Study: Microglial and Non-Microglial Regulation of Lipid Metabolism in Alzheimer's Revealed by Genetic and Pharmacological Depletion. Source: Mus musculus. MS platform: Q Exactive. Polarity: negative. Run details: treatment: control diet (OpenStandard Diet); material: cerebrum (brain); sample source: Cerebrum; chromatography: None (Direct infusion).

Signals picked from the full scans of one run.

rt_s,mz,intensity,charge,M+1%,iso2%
100,858.925,2.0e5,1,56,30
100,759.938,1.9e5,1,33,-
108,790.538,2.1e5,-,-,-
109,834.528,8.3e6,1,53,18
109,678.434,6.5e6,1,38,9
109,885.548,2.9e6,1,52,16
109,788.543,2.2e6,1,46,-
109,573.311,1.2e6,1,18,2
109,778.513,7.7e5,1,43,-
109,786.528,7.5e5,1,45,-
109,888.622,7.0e5,1,55,-
109,810.528,6.6e5,1,48,14
109,857.516,6.5e5,1,49,-
109,693.469,6.2e5,1,38,-
109,686.475,6.0e5,1,37,-
109,838.558,5.2e5,1,52,-
109,591.402,5.0e5,1,34,-
109,857.467,4.2e5,-,-,-
109,673.480,3.3e5,1,41,-
109,603.322,3.2e5,-,-,-
109,848.543,2.9e5,1,48,-
109,884.536,2.9e5,-,-,-
109,748.475,2.8e5,-,-,-
109,827.457,2.8e5,1,46,-
109,701.512,2.6e5,-,-,-
109,747.517,2.6e5,1,39,-
109,887.477,2.2e5,-,-,-
109,766.538,2.1e5,-,-,-
109,771.394,2.1e5,1,38,-
109,882.527,2.1e5,-,-,-
109,832.513,2.0e5,1,59,-
109,741.383,1.9e5,1,41,-
109,824.544,1.8e5,-,-,-
115,619.414,3.5e5,2,72,-
115,889.625,3.1e5,1,44,-
115,848.542,2.3e5,1,54,-
115,694.472,2.2e5,-,-,-
115,837.536,2.0e5,1,14,-
115,832.512,1.6e5,1,55,-
117,953.838,2.6e5,1,12,-
117,626.949,1.7e5,-,-,-
117,575.945,1.7e5,-,-,-
118,592.947,6.1e5,-,-,-
118,642.944,5.4e5,-,-,-
118,742.938,3.8e5,-,-,-
118,775.933,3.7e5,-,-,-
118,725.937,3.4e5,1,27,-
118,792.934,3.4e5,1,9,-
118,825.931,3.2e5,-,-,-
118,709.942,3.0e5,-,-,-
118,726.370,2.8e5,1,42,12
118,892.928,2.6e5,-,-,-
118,842.931,2.4e5,-,-,-
118,958.919,2.4e5,-,-,-
118,565.438,2.3e5,1,32,32
118,908.923,2.1e5,1,36,-
118,759.938,2.1e5,-,-,-
118,808.929,1.9e5,1,72,-
118,975.920,1.7e5,-,-,-
118,560.453,1.6e5,-,-,-
120,609.948,5.0e5,-,-,-
120,875.927,2.8e5,-,-,-
120,925.924,2.3e5,-,-,-
120,858.926,2.1e5,-,-,-
123,858.925,1.9e5,-,-,-
123,694.472,1.8e5,-,-,-
123,887.476,1.6e5,-,-,-
123,771.392,1.6e5,-,-,-
123,858.468,1.6e5,-,-,-
125,825.930,3.1e5,-,-,-
125,908.922,2.1e5,-,-,-
125,759.938,1.9e5,-,-,-
125,975.920,1.6e5,1,19,-
125,558.954,1.6e5,-,-,-
126,559.951,5.8e5,-,-,-
126,642.944,4.9e5,-,-,-
126,609.948,4.8e5,-,-,-
126,692.940,4.3e5,-,-,-
126,742.937,4.2e5,-,-,-
126,659.945,3.7e5,-,-,-
126,792.934,2.9e5,-,-,-
126,675.939,2.9e5,1,41,-
126,875.926,2.9e5,1,17,-
126,920.844,2.8e5,-,-,-
126,576.952,2.6e5,-,-,-
126,726.370,2.6e5,1,38,-
126,953.837,2.6e5,-,-,-
126,709.941,2.6e5,-,-,-
126,619.916,2.4e5,2,43,-
126,925.923,2.1e5,-,-,-
126,809.935,1.9e5,-,-,-
126,808.928,1.8e5,-,-,-
126,626.949,1.8e5,-,-,-
132,975.920,1.9e5,-,-,-
133,834.527,7.8e6,1,52,15
133,678.433,6.3e6,1,38,8
133,572.307,3.6e6,1,30,6
133,885.547,2.7e6,1,53,16
133,788.542,2.0e6,1,47,16
133,986.836,1.9e6,1,18,-
133,952.834,1.8e6,-,-,-
133,886.842,1.2e6,1,15,-
133,628.369,9.7e5,1,37,8
133,602.318,8.2e5,1,33,5
133,778.512,7.7e5,1,43,9
133,888.621,7.4e5,1,48,18
133,786.527,7.0e5,1,44,-
133,810.527,6.7e5,1,49,11
133,686.474,6.1e5,1,38,9
133,693.469,6.0e5,1,40,6
133,857.516,6.0e5,1,50,14
133,883.531,5.8e5,1,53,-
133,852.840,5.6e5,1,16,-
133,838.557,5.2e5,1,51,-
133,658.380,4.9e5,1,36,-
133,591.401,4.8e5,-,-,-
133,857.465,4.5e5,1,53,15
133,786.849,3.9e5,-,-,-
133,619.414,3.6e5,2,80,-
133,892.928,3.4e5,-,-,-
133,918.832,3.3e5,1,18,-
133,775.933,3.3e5,-,-,-
133,827.455,3.1e5,1,47,12
133,725.936,3.0e5,-,-,-
133,842.931,2.9e5,-,-,-
133,747.515,2.9e5,1,35,-
133,848.542,2.8e5,1,52,16
133,875.927,2.8e5,-,-,-
133,673.479,2.8e5,1,41,-
133,992.921,2.7e5,1,18,-
133,958.919,2.7e5,1,22,-
133,625.942,2.7e5,-,-,-
133,925.923,2.6e5,1,64,-
133,744.480,2.6e5,1,51,12
133,887.476,2.5e5,1,50,17
133,760.511,2.5e5,1,34,51
133,565.437,2.4e5,1,38,-
133,766.537,2.3e5,1,47,-
133,820.851,2.3e5,-,-,-
133,748.474,2.3e5,1,43,-
133,771.392,2.3e5,1,48,-
133,701.510,2.2e5,-,-,-
133,673.392,2.1e5,1,36,-
133,832.512,2.0e5,1,53,-
133,741.382,2.0e5,-,-,-
133,982.840,1.9e5,-,-,-
133,942.924,1.9e5,-,-,-
133,824.542,1.8e5,1,52,-
133,774.542,1.7e5,1,72,23
133,746.511,1.7e5,-,-,-
133,882.527,1.7e5,-,-,-
133,632.328,1.6e5,-,-,-
140,576.952,1.7e5,-,-,-
141,834.526,9.1e6,1,53,15
141,572.307,4.2e6,1,32,-
141,885.547,3.1e6,1,49,16
141,628.369,1.3e6,1,36,9
141,602.317,1.0e6,-,-,-
141,888.621,8.8e5,1,54,-
141,693.468,7.5e5,-,-,-
141,810.526,6.8e5,1,51,-
141,883.531,6.7e5,1,49,-
141,686.474,6.0e5,-,-,-
141,658.380,5.9e5,1,37,-
141,838.557,5.8e5,-,-,-
141,680.439,5.3e5,-,-,-
141,857.465,5.1e5,1,49,14
141,592.947,4.4e5,-,-,-
141,559.951,4.1e5,-,-,-
141,848.542,3.7e5,1,47,16
141,827.455,3.7e5,-,-,-
141,692.940,3.7e5,-,-,-
141,858.519,3.4e5,-,-,-
141,673.479,3.2e5,1,40,-
141,760.511,3.0e5,1,39,-
141,887.476,3.0e5,1,52,-
141,748.473,2.9e5,-,-,-
141,775.933,2.8e5,-,-,-
141,701.510,2.7e5,1,46,9
141,565.437,2.4e5,-,-,-
141,820.851,2.4e5,-,-,-
141,824.542,2.4e5,1,47,-
141,766.537,2.3e5,1,58,-
141,771.392,2.2e5,1,53,-
141,790.549,2.2e5,-,-,-
141,741.382,2.0e5,-,-,-
141,882.526,2.0e5,-,-,-
141,791.539,2.0e5,-,-,-
141,592.404,1.8e5,-,-,-
141,688.390,1.7e5,-,-,-
141,926.930,1.6e5,-,-,-
143,678.433,7.2e6,1,39,-
143,788.542,2.2e6,1,46,13
143,986.836,2.0e6,1,16,-
143,952.834,1.8e6,1,16,-
143,886.843,1.2e6,1,19,-
143,778.512,1.0e6,1,40,-
143,786.527,7.7e5,1,48,-
143,857.516,7.1e5,-,-,-
143,852.841,6.0e5,1,17,-
